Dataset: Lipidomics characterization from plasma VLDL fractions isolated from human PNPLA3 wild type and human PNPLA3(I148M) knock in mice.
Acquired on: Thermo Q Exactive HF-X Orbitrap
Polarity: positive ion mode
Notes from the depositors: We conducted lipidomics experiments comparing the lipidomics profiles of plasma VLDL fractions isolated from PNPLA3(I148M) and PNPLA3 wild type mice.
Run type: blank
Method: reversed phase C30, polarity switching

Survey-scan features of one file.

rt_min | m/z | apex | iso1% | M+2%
22.00 | 350.326 | 1.3e6 | - | -
22.00 | 646.669 | 1.2e6 | 36 | -
22.00 | 734.727 | 5.5e5 | - | -
22.01 | 1286.933 | 7.7e5 | 86 | 77
22.06 | 1113.109 | 5.5e5 | - | -
22.07 | 674.700 | 1.0e6 | - | -
22.07 | 722.721 | 6.9e5 | - | -
22.09 | 394.348 | 2.6e6 | - | -
22.09 | 745.657 | 2.0e6 | - | -
22.09 | 830.853 | 7.1e5 | - | -
22.12 | 677.661 | 1.2e6 | - | -
22.12 | 852.802 | 5.6e5 | - | -
22.12 | 276.107 | 5.1e5 | - | -
22.13 | 593.569 | 1.3e6 | - | -
22.13 | 254.094 | 8.1e5 | - | -
22.14 | 665.655 | 3.2e6 | - | -
22.14 | 745.756 | 1.8e6 | - | -
22.14 | 638.627 | 8.8e5 | - | -
22.14 | 303.180 | 6.3e5 | - | -
22.14 | 566.540 | 5.9e5 | - | -
22.14 | 671.681 | 5.7e5 | - | -
22.14 | 971.948 | 5.3e5 | 67 | -
22.16 | 366.321 | 3.0e6 | - | -
22.16 | 645.666 | 2.3e6 | - | -
22.16 | 717.725 | 2.0e6 | - | -
22.16 | 985.883 | 1.6e6 | - | -
22.16 | 700.606 | 9.8e5 | - | -
22.16 | 787.784 | 7.8e5 | - | -
22.16 | 297.122 | 5.0e5 | - | -
22.17 | 331.112 | 6.7e5 | - | -
22.20 | 253.091 | 7.8e6 | - | -
22.20 | 666.602 | 1.3e6 | - | -
22.20 | 683.657 | 1.2e6 | - | -
22.20 | 565.537 | 1.2e6 | - | -
22.20 | 395.350 | 1.0e6 | - | -
22.22 | 649.630 | 1.1e6 | - | -
22.22 | 377.326 | 1.0e6 | - | -
22.22 | 802.821 | 7.8e5 | - | -
22.23 | 250.988 | 1.4e6 | - | -
22.23 | 699.713 | 5.2e5 | - | -
22.25 | 594.572 | 6.0e5 | - | -
22.25 | 788.787 | 5.1e5 | - | -
22.26 | 968.883 | 9.2e5 | - | -
22.29 | 699.604 | 2.2e6 | - | -
22.29 | 829.849 | 1.1e6 | - | -
22.29 | 423.345 | 8.1e5 | - | -
22.29 | 730.763 | 7.9e5 | - | -
22.29 | 1000.984 | 5.1e5 | - | -
22.30 | 667.614 | 3.0e6 | - | -
22.30 | 843.846 | 5.0e5 | - | -
22.32 | 666.658 | 2.1e6 | - | -
22.32 | 673.697 | 2.0e6 | - | -
22.33 | 327.008 | 6.6e5 | - | -
22.33 | 639.583 | 6.1e5 | - | -
22.33 | 657.666 | 5.1e5 | - | -
22.33 | 319.172 | 5.1e5 | - | -
22.36 | 817.818 | 5.9e5 | - | -
22.38 | 683.609 | 2.7e6 | - | -
22.38 | 733.723 | 8.5e5 | - | -
22.38 | 750.752 | 5.9e5 | 58 | -
22.39 | 657.593 | 2.0e6 | - | -
22.41 | 621.600 | 1.2e6 | - | -
22.41 | 801.818 | 1.1e6 | - | -
22.43 | 967.985 | 6.1e5 | - | -
22.46 | 705.692 | 1.0e6 | - | -
22.48 | 1029.015 | 6.5e5 | - | -
22.49 | 996.016 | 6.0e5 | - | -
22.51 | 701.619 | 2.2e7 | 51 | -
22.51 | 681.651 | 9.6e6 | - | -
22.51 | 703.688 | 2.5e6 | 54 | -
22.51 | 305.268 | 2.4e6 | - | -
22.51 | 729.759 | 1.4e6 | - | -
22.51 | 841.884 | 1.1e6 | - | -
22.51 | 537.506 | 1.1e6 | - | -
22.51 | 758.794 | 8.8e5 | - | -
22.51 | 694.690 | 8.1e5 | - | -
22.51 | 858.884 | 7.4e5 | - | -
22.51 | 643.650 | 7.3e5 | - | -
22.51 | 439.382 | 7.0e5 | - | -
22.51 | 760.756 | 6.6e5 | - | -
22.51 | 650.634 | 6.4e5 | - | -
22.51 | 929.934 | 5.7e5 | - | -
22.51 | 1038.098 | 5.0e5 | - | -
22.52 | 984.878 | 3.6e6 | - | -
22.52 | 228.196 | 2.5e6 | - | -
22.52 | 702.731 | 9.0e5 | - | -
22.52 | 669.626 | 7.1e5 | - | -
22.52 | 676.681 | 5.6e5 | - | -
22.52 | 279.106 | 5.6e5 | - | -
22.52 | 853.916 | 5.2e5 | - | -
22.54 | 942.976 | 6.8e5 | - | -
22.54 | 483.409 | 5.9e5 | - | -
22.55 | 761.755 | 7.5e5 | - | -
22.55 | 629.635 | 7.0e5 | - | -
22.55 | 667.662 | 7.0e5 | - | -
22.56 | 509.475 | 9.3e5 | - | -
22.56 | 1288.948 | 5.2e5 | - | -
22.59 | 267.106 | 8.2e6 | 12 | -
22.59 | 774.790 | 8.8e5 | - | -
22.59 | 886.914 | 7.7e5 | - | -
22.59 | 415.211 | 5.6e5 | - | -
22.61 | 701.728 | 1.7e6 | - | -
22.61 | 311.045 | 1.2e6 | - | -
22.61 | 658.596 | 1.0e6 | - | -
22.61 | 281.136 | 6.5e5 | - | -
22.61 | 411.351 | 5.8e5 | - | -
22.61 | 381.149 | 5.6e5 | - | -
22.62 | 789.683 | 2.8e6 | - | -
22.62 | 785.822 | 1.4e6 | 62 | 21
22.62 | 1028.011 | 1.0e6 | - | -
22.62 | 771.671 | 8.0e5 | - | -
22.62 | 339.345 | 7.2e5 | - | -
22.62 | 971.947 | 5.3e5 | - | -
22.62 | 778.784 | 5.2e5 | - | -
22.64 | 422.341 | 2.2e6 | - | -
22.64 | 773.787 | 1.4e6 | - | -
22.64 | 813.853 | 1.4e6 | - | -
22.64 | 668.617 | 1.3e6 | - | -
22.64 | 913.942 | 1.0e6 | - | -
22.64 | 702.651 | 1.0e6 | - | -
22.64 | 875.756 | 9.8e5 | - | -
22.64 | 789.787 | 6.2e5 | - | -
22.64 | 843.846 | 5.9e5 | - | -
22.64 | 880.833 | 5.9e5 | - | -
22.64 | 281.122 | 5.2e5 | - | -
22.65 | 665.599 | 2.3e6 | - | -
22.65 | 773.688 | 2.3e6 | - | -
22.65 | 983.982 | 1.2e6 | - | -
22.65 | 885.910 | 1.2e6 | - | -
22.65 | 963.907 | 1.0e6 | - | -
22.65 | 236.187 | 9.3e5 | - | -
22.65 | 718.646 | 8.5e5 | - | -
22.65 | 842.888 | 7.3e5 | - | -
22.65 | 408.368 | 6.5e5 | - | -
22.65 | 870.919 | 5.9e5 | - | -
22.67 | 1085.077 | 7.1e5 | - | -
22.68 | 1010.068 | 6.8e5 | - | -
22.68 | 815.815 | 6.3e5 | - | -
22.68 | 1289.952 | 5.6e5 | - | -
22.68 | 538.509 | 5.1e5 | - | -
22.70 | 1125.144 | 6.1e5 | - | -
22.71 | 984.987 | 8.9e5 | - | -
22.72 | 1049.134 | 1.1e6 | - | -
22.72 | 1063.108 | 5.5e5 | - | -
22.75 | 706.697 | 5.4e5 | - | -
22.77 | 937.008 | 2.1e6 | 72 | -
22.77 | 955.952 | 1.1e6 | - | -
22.77 | 910.981 | 5.9e5 | - | -
22.78 | 1012.016 | 1.1e6 | - | -
22.80 | 857.880 | 1.2e6 | - | -
22.81 | 1290.960 | 5.1e5 | - | -
22.83 | 757.791 | 1.3e6 | - | -
22.83 | 954.007 | 8.4e5 | 58 | -
22.83 | 956.957 | 7.4e5 | 91 | -
22.83 | 498.400 | 6.9e5 | - | -
22.83 | 927.923 | 6.8e5 | - | -
22.83 | 717.614 | 5.4e5 | - | -
22.84 | 999.980 | 7.0e5 | - | -
22.86 | 1052.078 | 5.6e5 | - | -
22.90 | 474.390 | 8.5e5 | - | -
22.90 | 367.325 | 7.9e5 | - | -
22.91 | 682.654 | 4.5e6 | - | -
22.91 | 454.374 | 1.3e6 | - | -
22.91 | 951.988 | 5.7e5 | - | -
22.91 | 1105.192 | 5.6e5 | - | -
22.91 | 283.080 | 5.1e5 | - | -
22.93 | 1154.152 | 9.2e5 | - | -
22.93 | 845.849 | 5.1e5 | - | -
22.96 | 1093.153 | 5.2e5 | - | -
22.97 | 352.321 | 6.3e5 | - | -
22.99 | 1124.140 | 7.6e5 | - | -
23.00 | 914.946 | 7.9e5 | - | -
23.00 | 1036.082 | 5.0e5 | - | -
23.01 | 732.723 | 8.3e5 | - | -
23.04 | 924.969 | 8.6e5 | - | -
23.04 | 852.911 | 5.8e5 | - | -
23.06 | 1056.042 | 8.7e5 | - | -
23.06 | 939.012 | 5.7e5 | - | -
23.07 | 1021.103 | 1.6e6 | 69 | -
23.07 | 1013.019 | 8.7e5 | - | -
23.09 | 731.722 | 1.5e6 | - | -
23.09 | 1043.027 | 1.2e6 | - | -
23.10 | 970.005 | 8.8e5 | 71 | -
23.13 | 679.635 | 6.1e5 | - | -
23.13 | 769.692 | 5.7e5 | - | -
23.13 | 243.181 | 5.1e5 | - | -
23.16 | 1009.063 | 6.9e5 | - | -
23.19 | 1098.088 | 1.3e6 | - | -
23.19 | 925.976 | 9.8e5 | - | -
23.19 | 1044.029 | 6.7e5 | - | -
23.19 | 374.303 | 6.2e5 | - | -
23.20 | 684.612 | 1.5e6 | - | -
23.20 | 814.857 | 9.0e5 | - | -
23.20 | 967.043 | 5.5e5 | - | -
23.22 | 1152.171 | 6.2e5 | - | -
23.23 | 1113.109 | 5.2e5 | - | -
23.26 | 1041.052 | 8.1e5 | - | -
23.29 | 663.641 | 7.7e5 | - | -
23.29 | 876.759 | 6.0e5 | - | -
23.30 | 214.090 | 9.5e5 | - | -
23.30 | 282.279 | 7.2e5 | - | -
23.30 | 967.985 | 5.4e5 | - | -
23.30 | 1105.192 | 5.1e5 | - | -
23.32 | 1183.186 | 6.5e5 | - | -
23.32 | 939.954 | 5.6e5 | - | -
23.32 | 971.949 | 5.3e5 | - | -
23.33 | 522.509 | 5.1e5 | - | -
23.38 | 966.043 | 1.6e6 | - | -
23.39 | 981.032 | 8.0e5 | - | -
23.39 | 1071.939 | 6.9e5 | - | -
23.40 | 1156.155 | 5.2e5 | - | -
23.43 | 993.071 | 1.8e6 | - | -
23.45 | 790.686 | 1.6e6 | - | -
23.45 | 205.129 | 1.3e6 | - | -
23.45 | 1013.992 | 1.0e6 | - | -
23.45 | 897.945 | 8.0e5 | - | -
23.45 | 938.948 | 5.5e5 | - | -
23.46 | 213.160 | 7.2e5 | - | -
23.46 | 859.762 | 6.4e5 | - | -
23.46 | 1024.047 | 5.9e5 | - | -
23.46 | 1023.041 | 5.1e5 | - | -
23.48 | 713.656 | 6.2e5 | - | -
23.49 | 1026.066 | 5.5e5 | - | -
23.49 | 306.272 | 5.4e5 | - | -
23.51 | 1037.093 | 7.5e5 | - | -
23.52 | 761.671 | 5.7e5 | - | -
23.52 | 985.996 | 5.6e5 | - | -
23.52 | 1036.080 | 5.3e5 | - | -
23.53 | 880.944 | 1.5e6 | - | -
23.53 | 1084.074 | 8.0e5 | - | -
23.53 | 1057.046 | 7.3e5 | - | -
23.53 | 1097.113 | 7.2e5 | - | -
23.53 | 1182.184 | 7.2e5 | - | -
23.53 | 435.456 | 5.1e5 | - | -
23.55 | 1127.124 | 9.4e5 | - | -
23.55 | 1211.217 | 5.1e5 | - | -
23.58 | 982.038 | 7.1e5 | 53 | -
23.59 | 941.975 | 1.0e6 | - | -
23.61 | 994.074 | 1.6e6 | - | -
23.61 | 869.915 | 8.2e5 | - | -
23.61 | 1014.997 | 7.8e5 | - | -
23.61 | 979.015 | 5.7e5 | - | -
23.61 | 926.980 | 5.4e5 | - | -
23.61 | 765.720 | 5.1e5 | - | -
23.61 | 1133.223 | 5.0e5 | - | -
23.61 | 1210.215 | 5.0e5 | - | -
23.62 | 1096.110 | 8.9e5 | - | -
23.62 | 791.689 | 5.1e5 | - | -
23.66 | 965.040 | 2.0e6 | - | -
23.66 | 1040.048 | 1.1e6 | - | -
23.66 | 1126.120 | 1.1e6 | - | -
23.66 | 785.689 | 1.0e6 | - | -
23.66 | 881.948 | 9.7e5 | - | -
23.66 | 1069.082 | 8.1e5 | - | -
23.66 | 1072.061 | 7.3e5 | - | -
23.66 | 1038.098 | 6.0e5 | - | -
23.66 | 999.039 | 5.9e5 | - | -
23.72 | 1140.136 | 5.2e5 | - | -
23.72 | 1051.072 | 5.1e5 | - | -
23.75 | 676.661 | 5.0e5 | - | -
23.77 | 384.326 | 8.7e5 | - | -
23.78 | 214.216 | 5.0e5 | - | -
23.87 | 870.919 | 5.1e5 | - | -
23.88 | 953.001 | 9.2e5 | - | -
23.88 | 1050.135 | 8.3e5 | - | -
23.88 | 244.191 | 7.3e5 | - | -
23.90 | 293.233 | 7.7e5 | - | -
23.91 | 1035.078 | 5.1e5 | - | -
23.92 | 761.671 | 5.1e5 | - | -
23.94 | 436.357 | 1.2e6 | - | -
23.94 | 729.658 | 9.4e5 | - | -
23.94 | 239.127 | 8.2e5 | - | -
23.94 | 1155.155 | 8.1e5 | - | -
23.94 | 1128.123 | 5.9e5 | 47 | -
23.95 | 774.691 | 1.3e6 | - | -
23.95 | 1099.092 | 1.1e6 | - | -
23.95 | 333.300 | 7.0e5 | - | -
23.95 | 995.074 | 5.6e5 | - | -
24.00 | 747.523 | 7.2e5 | - | -
24.00 | 1066.130 | 5.7e5 | - | -
24.04 | 227.114 | 9.4e5 | - | -
24.04 | 481.444 | 5.3e5 | - | -
24.05 | 725.688 | 5.4e5 | - | -
24.05 | 966.979 | 5.3e5 | - | -
24.07 | 1070.055 | 1.6e6 | - | -
24.08 | 909.979 | 1.4e6 | - | -
24.08 | 1077.162 | 8.4e5 | - | -
24.08 | 323.298 | 6.8e5 | - | -
24.08 | 980.019 | 5.9e5 | - | -
24.08 | 999.038 | 5.3e5 | - | -
24.10 | 211.096 | 5.3e5 | - | -
24.11 | 927.922 | 5.1e5 | - | -
24.14 | 349.295 | 2.2e6 | - | -
24.14 | 339.139 | 7.3e5 | - | -
24.16 | 1008.049 | 6.9e5 | - | -
24.16 | 269.064 | 5.1e5 | - | -
24.17 | 1042.023 | 1.4e6 | - | -
24.18 | 998.034 | 6.9e5 | - | -
24.18 | 1063.108 | 5.1e5 | - | -
24.20 | 908.976 | 1.8e6 | - | -
24.20 | 950.984 | 6.3e5 | - | -
24.20 | 1113.108 | 6.0e5 | - | -
24.23 | 243.109 | 5.1e5 | - | -
24.24 | 304.249 | 7.3e5 | - | -
24.26 | 1068.079 | 1.2e6 | - | -
24.26 | 329.005 | 7.0e5 | - | -
24.36 | 438.379 | 2.2e6 | - | -
24.37 | 350.298 | 5.2e5 | - | -
24.42 | 336.326 | 6.3e5 | - | -
24.42 | 1007.047 | 5.7e5 | - | -
24.45 | 1210.216 | 5.2e5 | - | -
24.53 | 637.624 | 5.9e5 | - | -
24.53 | 297.122 | 5.0e5 | - | -
24.55 | 350.266 | 6.1e5 | - | -
24.55 | 549.481 | 5.1e5 | - | -
24.59 | 380.337 | 8.9e5 | - | -
24.66 | 265.091 | 5.5e5 | - | -
24.69 | 739.573 | 6.5e5 | - | -
24.69 | 392.313 | 5.0e5 | - | -
24.75 | 769.692 | 7.7e5 | - | -
24.76 | 213.196 | 8.3e5 | - | -
24.76 | 1065.122 | 6.1e5 | - | -
24.78 | 336.311 | 6.4e5 | - | -
24.79 | 277.128 | 6.2e5 | - | -
24.82 | 255.106 | 8.1e5 | - | -
24.89 | 517.256 | 6.1e5 | - | -
24.89 | 276.107 | 5.5e5 | - | -
24.92 | 288.253 | 6.9e5 | - | -
24.94 | 724.605 | 7.5e6 | - | -
24.94 | 1052.078 | 5.5e5 | - | -
24.94 | 614.484 | 5.1e5 | - | -
24.95 | 322.295 | 3.0e6 | - | -
24.95 | 1066.130 | 5.0e5 | - | -
24.97 | 424.363 | 1.0e6 | - | -
24.97 | 310.235 | 8.1e5 | - | -
24.98 | 1071.060 | 1.3e6 | - | -
24.98 | 1112.105 | 6.4e5 | - | -
24.98 | 814.715 | 5.1e5 | - | -
24.99 | 410.348 | 2.1e6 | - | -
24.99 | 967.985 | 5.1e5 | - | -
25.01 | 1100.092 | 6.4e5 | - | -
25.02 | 226.180 | 7.7e5 | - | -
25.05 | 245.124 | 4.0e6 | - | -
25.05 | 766.719 | 5.1e5 | - | -
25.07 | 1078.165 | 6.8e5 | - | -
25.07 | 770.692 | 5.7e5 | - | -
25.07 | 546.285 | 5.1e5 | - | -
25.07 | 858.883 | 5.0e5 | - | -
25.11 | 1210.215 | 4.9e5 | - | -
25.14 | 1153.176 | 5.0e5 | - | -
25.15 | 231.109 | 3.5e6 | - | -
25.20 | 215.079 | 6.2e5 | - | -
25.20 | 757.692 | 6.0e5 | - | -
25.20 | 752.521 | 5.0e5 | - | -
25.21 | 406.329 | 5.0e5 | - | -
25.23 | 338.341 | 2.5e6 | - | -
25.24 | 393.320 | 6.1e5 | - | -
25.25 | 722.589 | 6.1e5 | - | -
25.27 | 253.141 | 6.2e5 | - | -
25.28 | 343.172 | 2.1e6 | - | -
25.30 | 271.151 | 2.6e6 | - | -
25.30 | 303.117 | 2.3e6 | - | -
25.30 | 202.130 | 1.9e6 | - | -
25.30 | 263.125 | 5.8e5 | - | -
25.30 | 207.085 | 5.1e5 | - | -
25.31 | 225.096 | 8.3e6 | 7 | -
25.31 | 206.104 | 2.0e6 | - | -
25.31 | 281.197 | 1.5e6 | - | -
25.31 | 253.127 | 1.2e6 | - | -
25.31 | 355.281 | 1.2e6 | - | -
25.31 | 275.123 | 9.9e5 | - | -
25.31 | 221.101 | 7.3e5 | - | -
25.31 | 258.156 | 5.2e5 | - | -
25.33 | 239.111 | 2.9e7 | 9 | -
25.33 | 203.114 | 7.4e6 | 7 | -
25.33 | 201.135 | 6.9e6 | 8 | -
25.33 | 209.102 | 6.0e6 | 8 | -
25.33 | 253.166 | 4.6e6 | 11 | -
25.33 | 327.250 | 3.8e6 | 17 | -
25.33 | 208.119 | 1.9e6 | - | -
25.33 | 273.167 | 1.9e6 | - | -
25.33 | 215.150 | 1.3e6 | - | -
25.33 | 213.087 | 1.2e6 | - | -
25.33 | 251.111 | 1.1e6 | - | -
25.33 | 311.144 | 1.1e6 | - | -
25.33 | 279.254 | 1.1e6 | - | -
25.33 | 399.308 | 1.1e6 | - | -
25.33 | 261.131 | 7.7e5 | - | -
25.33 | 226.191 | 7.3e5 | - | -
25.33 | 241.096 | 6.6e5 | - | -
25.33 | 443.334 | 6.2e5 | - | -
25.33 | 255.075 | 5.4e5 | - | -
25.33 | 240.108 | 5.2e5 | - | -
25.34 | 217.129 | 2.0e7 | 8 | 2
25.34 | 239.150 | 5.9e6 | 11 | -
25.34 | 213.134 | 3.0e6 | - | -
25.34 | 371.276 | 1.8e6 | 25 | -
25.34 | 229.129 | 1.8e6 | - | -
25.34 | 255.085 | 1.7e6 | - | -
25.34 | 267.218 | 1.1e6 | - | -
